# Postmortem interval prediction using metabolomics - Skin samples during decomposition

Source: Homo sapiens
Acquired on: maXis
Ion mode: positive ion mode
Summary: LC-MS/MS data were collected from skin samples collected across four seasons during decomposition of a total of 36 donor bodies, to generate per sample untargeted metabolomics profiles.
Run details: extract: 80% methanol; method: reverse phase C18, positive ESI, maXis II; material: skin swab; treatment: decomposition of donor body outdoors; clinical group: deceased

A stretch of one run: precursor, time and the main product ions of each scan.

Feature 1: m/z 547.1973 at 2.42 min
163.076 / 145
233.076 / 266
233.801 / 38
234.115 / 116
247.221 / 142
323.302 / 130
327.061 / 125
331.094 / 93
337.049 / 217
337.106 / 999
338.088 / 342
338.112 / 391
340.111 / 61
343.144 / 104
351.041 / 174
353.107 / 81
365.091 / 113
365.140 / 249
371.155 / 98
375.009 / 113
511.113 / 148
545.195 / 142

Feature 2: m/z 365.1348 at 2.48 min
183.011 / 836
207.059 / 606
253.035 / 901
253.078 / 999
262.118 / 442
276.982 / 770
281.110 / 655
294.086 / 393
304.153 / 622
311.085 / 852
319.126 / 836

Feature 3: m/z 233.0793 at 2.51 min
217.106 / 204
233.079 / 999

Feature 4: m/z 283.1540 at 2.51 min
93.066 / 182
98.104 / 119
139.100 / 78
164.121 / 149
167.116 / 134
171.131 / 173
171.146 / 170
185.150 / 63
191.179 / 221
203.101 / 140
221.112 / 176
224.126 / 75
239.082 / 122
265.138 / 188
265.234 / 137
267.111 / 101
281.135 / 137
281.175 / 45
283.158 / 999

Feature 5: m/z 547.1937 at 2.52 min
167.052 / 157
172.064 / 154
179.066 / 157
197.017 / 130
233.060 / 150
233.082 / 520
236.091 / 308
247.926 / 240
253.098 / 168
267.045 / 175
299.119 / 202
302.112 / 212
323.046 / 215
323.086 / 144
324.145 / 79
327.057 / 243
331.177 / 96
337.002 / 72
337.100 / 999
338.071 / 215
338.110 / 164
339.117 / 188
346.976 / 55
349.072 / 157
369.104 / 55
373.196 / 188
378.137 / 92
382.072 / 250
383.091 / 277
387.176 / 171
503.155 / 86
531.254 / 178
537.223 / 140

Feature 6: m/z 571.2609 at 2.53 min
153.075 / 148
163.110 / 438
177.060 / 130
180.978 / 130
181.050 / 148
181.098 / 112
181.123 / 529
191.090 / 213
191.108 / 121
192.115 / 121
209.088 / 219
209.118 / 216
227.096 / 151
227.134 / 367
228.125 / 127
245.099 / 160
251.121 / 151
255.116 / 186
263.104 / 310
263.148 / 999
310.075 / 160
313.054 / 100
327.150 / 124
337.072 / 127
337.114 / 257
343.077 / 133
344.110 / 239
351.061 / 103
365.139 / 219
381.132 / 121
411.126 / 124
421.165 / 174
422.170 / 112
483.180 / 127
486.942 / 124
487.227 / 109

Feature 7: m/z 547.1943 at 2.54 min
163.078 / 140
207.096 / 213
226.912 / 140
233.075 / 97
234.075 / 240
235.089 / 513
261.104 / 121
263.042 / 85
287.169 / 161
297.210 / 91
319.103 / 103
323.146 / 191
325.763 / 33
337.054 / 370
337.106 / 999
338.015 / 49
338.106 / 629
338.265 / 67
338.826 / 33
339.111 / 112
340.202 / 52
346.169 / 115
359.091 / 109
365.122 / 131
378.150 / 109
407.059 / 79
419.097 / 76
471.094 / 88
500.299 / 100
529.228 / 58
533.266 / 73

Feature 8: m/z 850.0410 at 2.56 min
216.944 / 86
232.915 / 101
236.966 / 93
246.097 / 80
247.915 / 106
269.078 / 95
275.097 / 97
290.941 / 101
302.946 / 77
311.133 / 101
315.934 / 128
319.933 / 80
320.893 / 97
349.103 / 88
383.945 / 84
411.934 / 106
431.950 / 102
439.990 / 88
487.084 / 90
498.982 / 91
506.127 / 108
543.869 / 91
545.146 / 80
545.177 / 79
563.946 / 152
564.951 / 79
566.937 / 135
675.869 / 91
675.977 / 95
676.001 / 102
807.879 / 161
807.990 / 999
808.648 / 90
808.984 / 269
809.030 / 128
850.029 / 256

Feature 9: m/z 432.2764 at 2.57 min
89.048 / 37
118.085 / 33
133.087 / 95
139.026 / 42
139.071 / 30
163.016 / 35
170.055 / 60
177.088 / 56
177.121 / 38
178.114 / 31
187.045 / 41
195.119 / 49
211.130 / 46
221.139 / 95
225.109 / 47
228.122 / 38
233.080 / 45
255.034 / 37
261.113 / 46
265.140 / 40
283.172 / 42
327.191 / 51
353.215 / 35
371.235 / 75
415.015 / 30
415.123 / 57
415.183 / 113
415.254 / 999
416.260 / 363
417.222 / 75
417.262 / 131
432.277 / 555

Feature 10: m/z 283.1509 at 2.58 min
95.083 / 547
154.070 / 476
159.103 / 297
163.053 / 369
171.138 / 594
178.132 / 702
181.148 / 630
185.100 / 500
187.115 / 642
223.091 / 714
247.145 / 500
247.169 / 547
247.219 / 464
248.130 / 535
248.973 / 166
265.111 / 761
265.226 / 690
265.255 / 915
267.167 / 725
267.207 / 927
281.142 / 999

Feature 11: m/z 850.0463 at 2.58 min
191.022 / 141
232.925 / 115
238.961 / 90
239.098 / 164
241.939 / 138
246.909 / 203
247.911 / 90
258.943 / 115
275.963 / 118
276.048 / 115
317.910 / 134
319.933 / 131
321.041 / 113
348.954 / 85
349.993 / 127
355.098 / 120
451.943 / 90
454.089 / 108
461.153 / 95
496.131 / 125
515.923 / 90
523.948 / 108
533.137 / 111
539.201 / 92
564.149 / 90
635.947 / 106
655.938 / 88
656.992 / 90
738.219 / 122
783.275 / 131
796.338 / 115
808.010 / 999
808.973 / 122
809.001 / 122
828.928 / 85
850.040 / 500

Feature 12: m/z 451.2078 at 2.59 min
137.054 / 126
143.079 / 95
147.043 / 146
152.076 / 115
159.003 / 46
181.090 / 112
208.076 / 82
215.073 / 104
225.087 / 97
228.155 / 84
233.090 / 73
254.049 / 119
267.168 / 110
283.129 / 53
285.099 / 106
347.100 / 121
363.386 / 33
383.162 / 42
386.156 / 73
391.208 / 150
393.193 / 90
394.216 / 46
421.121 / 77
421.189 / 130
431.115 / 75
432.121 / 51
433.202 / 150
436.131 / 57
447.545 / 62
451.213 / 999

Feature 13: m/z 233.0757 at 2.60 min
196.101 / 891
217.144 / 999

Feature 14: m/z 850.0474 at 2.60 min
197.100 / 119
212.909 / 128
228.099 / 133
245.930 / 93
246.913 / 119
247.925 / 152
248.918 / 161
271.906 / 126
283.055 / 89
305.067 / 91
337.111 / 168
339.939 / 107
359.022 / 93
381.094 / 121
384.120 / 107
391.064 / 91
391.937 / 110
411.930 / 103
413.093 / 140
451.951 / 91
523.944 / 210
540.141 / 89
561.144 / 119
581.999 / 119
599.153 / 170
655.995 / 117
675.792 / 145
675.976 / 126
807.862 / 114
807.999 / 999
808.949 / 140
808.980 / 156
809.020 / 273
809.911 / 131
848.299 / 89
850.040 / 696

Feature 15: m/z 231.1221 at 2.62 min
83.081 / 189
93.067 / 335
95.085 / 275
111.079 / 227
157.061 / 227
167.100 / 426
175.076 / 211
184.234 / 81
204.125 / 405
209.061 / 238
213.071 / 167
213.115 / 999

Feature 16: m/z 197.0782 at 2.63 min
105.037 / 999

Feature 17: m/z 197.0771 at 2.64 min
139.070 / 153
179.076 / 95
191.161 / 50
197.076 / 999

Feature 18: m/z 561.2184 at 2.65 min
121.103 / 44
185.042 / 38
194.086 / 42
195.036 / 76
196.044 / 34
203.024 / 33
207.109 / 36
213.043 / 38
231.014 / 57
231.049 / 111
233.036 / 68
233.061 / 32
246.977 / 54
249.062 / 255
266.106 / 50
271.083 / 34
295.096 / 31
337.107 / 31
337.153 / 44
348.115 / 37
357.077 / 35
385.173 / 37
386.920 / 36
386.972 / 34
387.129 / 999
388.028 / 31
388.143 / 109
389.091 / 32
431.072 / 35
558.330 / 45

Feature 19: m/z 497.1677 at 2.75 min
108.068 / 177
137.100 / 151
145.052 / 290
151.035 / 419
153.127 / 999
154.139 / 200
167.027 / 140
185.084 / 200
207.066 / 234
218.111 / 151
249.107 / 166
251.112 / 200
253.105 / 215
267.051 / 109
271.095 / 200
273.049 / 64
278.107 / 336
289.086 / 204
313.100 / 124
313.148 / 204
315.096 / 155
319.204 / 192
323.146 / 207
325.088 / 181
330.252 / 49
335.128 / 196
337.119 / 347
339.081 / 230
347.133 / 200
423.253 / 196
442.109 / 136
443.293 / 170
461.138 / 98
495.224 / 155
495.301 / 124
497.161 / 185

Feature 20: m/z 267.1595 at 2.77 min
141.092 / 171
161.068 / 352
163.029 / 257
177.019 / 252
185.050 / 133
187.066 / 228
206.094 / 238
227.074 / 247
249.114 / 999
249.153 / 181
251.129 / 171
264.934 / 171
265.144 / 195

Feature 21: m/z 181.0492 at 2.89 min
86.935 / 72
181.050 / 999

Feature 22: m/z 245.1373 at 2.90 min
97.099 / 28
109.061 / 61
125.095 / 154
153.092 / 49
159.071 / 90
187.069 / 48
193.090 / 164
209.143 / 79
226.154 / 60
227.075 / 70
227.124 / 54
245.135 / 999

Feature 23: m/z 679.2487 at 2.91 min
108.021 / 79
179.067 / 43
180.077 / 54
181.053 / 55
185.052 / 48
228.913 / 53
267.107 / 61
285.056 / 52
307.124 / 43
315.122 / 48
326.058 / 44
337.104 / 305
337.182 / 80
337.202 / 60
338.107 / 265
339.076 / 46
339.105 / 58
339.152 / 48
345.154 / 76
351.082 / 65
353.180 / 59
365.133 / 999
366.067 / 46
366.128 / 123
367.162 / 65
385.089 / 43
398.107 / 50
434.012 / 43
479.186 / 43
511.185 / 53
521.173 / 44
532.124 / 47
565.195 / 46
597.952 / 46
602.646 / 52
617.371 / 45

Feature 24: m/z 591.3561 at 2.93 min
87.047 / 75
89.061 / 92
133.086 / 523
134.090 / 77
167.083 / 59
175.095 / 54
177.072 / 65
177.109 / 368
221.134 / 205
222.137 / 82
225.036 / 44
239.149 / 47
249.085 / 62
265.160 / 62
280.112 / 41
283.178 / 107
286.102 / 55
304.104 / 51
309.190 / 114
319.388 / 58
327.173 / 55
327.207 / 43
337.084 / 41
343.030 / 44
347.183 / 56
351.057 / 61
359.122 / 51
365.144 / 55
371.237 / 50
372.225 / 70
397.252 / 53
405.140 / 69
503.298 / 43
529.329 / 49
547.326 / 42
591.350 / 999

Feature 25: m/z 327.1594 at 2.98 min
103.046 / 413
137.062 / 623
143.108 / 278
145.062 / 428
149.064 / 398
152.076 / 473
164.072 / 428
171.081 / 653
175.074 / 315
183.077 / 338
185.051 / 315
185.133 / 398
189.107 / 383
193.117 / 383
199.062 / 285
205.048 / 450
211.066 / 375
213.131 / 368
227.063 / 375
227.152 / 353
229.079 / 323
242.034 / 270
247.139 / 278
265.067 / 383
266.181 / 421
266.237 / 285
268.281 / 473
274.113 / 360
283.100 / 413
284.940 / 300
285.274 / 360
295.117 / 646
295.143 / 804
301.120 / 623
325.090 / 270
325.193 / 999

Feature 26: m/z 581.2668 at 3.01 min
164.093 / 49
167.069 / 145
225.165 / 57
233.107 / 97
237.101 / 73
247.103 / 74
251.093 / 73
261.025 / 71
265.140 / 100
267.113 / 103
267.153 / 999
268.145 / 49
270.146 / 73
295.153 / 61
301.070 / 64
317.054 / 53
317.077 / 59
319.143 / 53
320.064 / 75
320.122 / 48
321.155 / 64
335.134 / 55
337.111 / 265
373.103 / 60
415.135 / 53
426.221 / 58
436.090 / 54
444.072 / 52
448.219 / 73
462.089 / 67
477.041 / 52
501.144 / 57
578.229 / 452
578.310 / 50
579.231 / 145
581.261 / 70

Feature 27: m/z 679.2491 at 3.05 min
98.069 / 54
178.089 / 34
183.064 / 35
215.058 / 40
217.051 / 47
243.105 / 39
249.124 / 52
258.124 / 36
265.095 / 36
269.061 / 47
309.014 / 36
311.114 / 36
333.164 / 45
336.076 / 34
337.102 / 374
337.151 / 35
338.109 / 90
339.150 / 39
343.120 / 41
353.171 / 44
364.105 / 49
365.078 / 147
365.134 / 999
366.071 / 56
366.134 / 215
367.134 / 43
369.225 / 45
381.117 / 32
381.205 / 35
383.124 / 39
401.162 / 33
404.277 / 34
441.056 / 36
447.233 / 34
468.996 / 46
518.249 / 36

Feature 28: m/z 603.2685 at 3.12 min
209.046 / 35
227.059 / 197
245.065 / 158
263.031 / 31
263.080 / 216
415.163 / 999
416.125 / 42
416.162 / 170

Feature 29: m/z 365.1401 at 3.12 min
95.037 / 49
99.083 / 44
105.039 / 52
123.082 / 27
133.087 / 14
137.069 / 42
141.082 / 29
143.112 / 26
163.062 / 51
164.073 / 49
173.028 / 24
176.078 / 32
177.115 / 43
179.114 / 56
185.112 / 29
207.062 / 34
209.114 / 31
213.131 / 35
219.112 / 32
223.111 / 15
243.127 / 36
249.082 / 19
265.146 / 47
275.227 / 36
286.127 / 39
289.151 / 34
299.064 / 27
307.298 / 16
321.129 / 20
327.225 / 37
346.164 / 36
349.217 / 42
363.084 / 17
363.165 / 33
363.245 / 24
365.139 / 999

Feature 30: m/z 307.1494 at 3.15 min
149.075 / 111
155.093 / 113
169.103 / 37
189.127 / 86
201.098 / 62
248.095 / 92
249.108 / 109
265.165 / 68
270.169 / 55
274.059 / 31
277.203 / 105
285.087 / 100
289.126 / 94
289.192 / 70
291.175 / 72
305.143 / 293
307.150 / 999

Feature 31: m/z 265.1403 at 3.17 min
107.089 / 137
113.066 / 153
125.095 / 118
148.076 / 121
149.100 / 274
153.092 / 140
159.053 / 124
165.052 / 330
181.113 / 62
190.066 / 124
205.087 / 124
209.120 / 327
217.091 / 183
237.135 / 144
243.055 / 91
249.043 / 108
249.123 / 473
249.147 / 398
249.201 / 124
255.184 / 232
263.123 / 104
263.160 / 176
265.140 / 999

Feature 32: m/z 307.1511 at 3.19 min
131.066 / 65
151.076 / 56
163.059 / 82
169.121 / 97
173.132 / 42
179.130 / 101
182.105 / 34
196.106 / 60
219.106 / 69
220.992 / 56
237.135 / 92
246.136 / 49
251.156 / 60
271.189 / 68
273.112 / 40
287.106 / 53
288.199 / 52
289.142 / 33
289.186 / 56
291.068 / 44
291.138 / 333
291.197 / 72
303.349 / 37
305.116 / 69
307.148 / 999

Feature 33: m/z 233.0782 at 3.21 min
105.036 / 79
165.081 / 62
188.066 / 71
215.020 / 67
215.114 / 46
233.076 / 999

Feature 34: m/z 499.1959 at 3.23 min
95.050 / 94
97.057 / 118
107.039 / 127
163.107 / 116
185.043 / 85
187.110 / 92
189.091 / 98
215.012 / 85
229.081 / 105
245.093 / 94
248.094 / 125
253.205 / 81
259.043 / 98
261.112 / 80
267.156 / 85
275.099 / 87
281.135 / 90
283.122 / 118
287.110 / 116
290.053 / 109
292.121 / 90
295.126 / 134
303.131 / 90
307.134 / 109
321.173 / 109
325.132 / 105
337.090 / 134
339.135 / 105
343.083 / 101
361.199 / 100
446.205 / 103
463.244 / 116
465.234 / 92
496.255 / 103
497.223 / 92
499.198 / 999

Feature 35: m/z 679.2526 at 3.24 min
177.093 / 36
178.936 / 38
209.120 / 32
253.157 / 34
331.075 / 30
335.095 / 31
335.123 / 41
335.186 / 70
337.042 / 44
337.103 / 229
338.106 / 44
363.144 / 32
365.136 / 999
366.136 / 125
366.192 / 35
367.143 / 30

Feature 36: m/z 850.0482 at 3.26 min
185.079 / 77
225.068 / 87
239.150 / 71
267.159 / 73
283.060 / 62
299.907 / 93
314.098 / 71
319.924 / 67
325.116 / 85
325.195 / 117
325.222 / 97
326.184 / 66
327.153 / 116
370.992 / 61
379.143 / 73
391.964 / 71
395.111 / 69
418.945 / 63
431.940 / 85
460.966 / 61
473.109 / 63
549.155 / 104
550.063 / 66
550.162 / 63
563.948 / 96
583.983 / 62
609.216 / 63
618.744 / 63
655.959 / 62
675.967 / 104
695.984 / 68
807.737 / 90
807.826 / 110
807.994 / 999
809.022 / 79
850.043 / 242

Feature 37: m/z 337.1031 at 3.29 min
94.967 / 44
105.033 / 136
145.056 / 38
149.049 / 39
150.052 / 48
160.959 / 52
160.992 / 73
161.992 / 94
165.094 / 44
167.112 / 69
179.080 / 65
181.015 / 50
182.038 / 96
196.975 / 39
196.996 / 75
204.143 / 91
207.041 / 176
215.004 / 62
215.019 / 121
219.015 / 41
225.070 / 67
230.065 / 228
231.074 / 97
236.166 / 76
249.034 / 51
267.057 / 219
268.060 / 35
271.069 / 46
285.058 / 131
289.063 / 59
293.225 / 63
303.155 / 54
321.191 / 63
335.144 / 49
335.193 / 50
337.101 / 999

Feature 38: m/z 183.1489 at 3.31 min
93.063 / 283
97.940 / 272
153.051 / 153
156.138 / 854
165.088 / 180
167.130 / 203
183.146 / 999

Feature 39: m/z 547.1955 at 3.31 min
199.101 / 56
233.078 / 184
337.103 / 999
337.156 / 36
338.110 / 184
339.115 / 32
365.100 / 37

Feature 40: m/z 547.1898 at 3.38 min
166.079 / 36
182.061 / 58
209.063 / 51
209.115 / 45
230.061 / 44
231.169 / 71
233.073 / 193
234.027 / 53
247.087 / 43
249.070 / 57
252.173 / 34
255.118 / 58
263.168 / 36
275.085 / 64
277.068 / 39
285.053 / 44
330.108 / 43
335.186 / 50
336.850 / 68
337.104 / 999
338.041 / 45
338.105 / 340
339.110 / 58
349.183 / 33
357.117 / 43
361.131 / 35
392.137 / 48
394.215 / 43
395.044 / 34
421.148 / 40
454.944 / 58
487.289 / 37
509.275 / 34
511.292 / 50
538.191 / 52
545.249 / 48
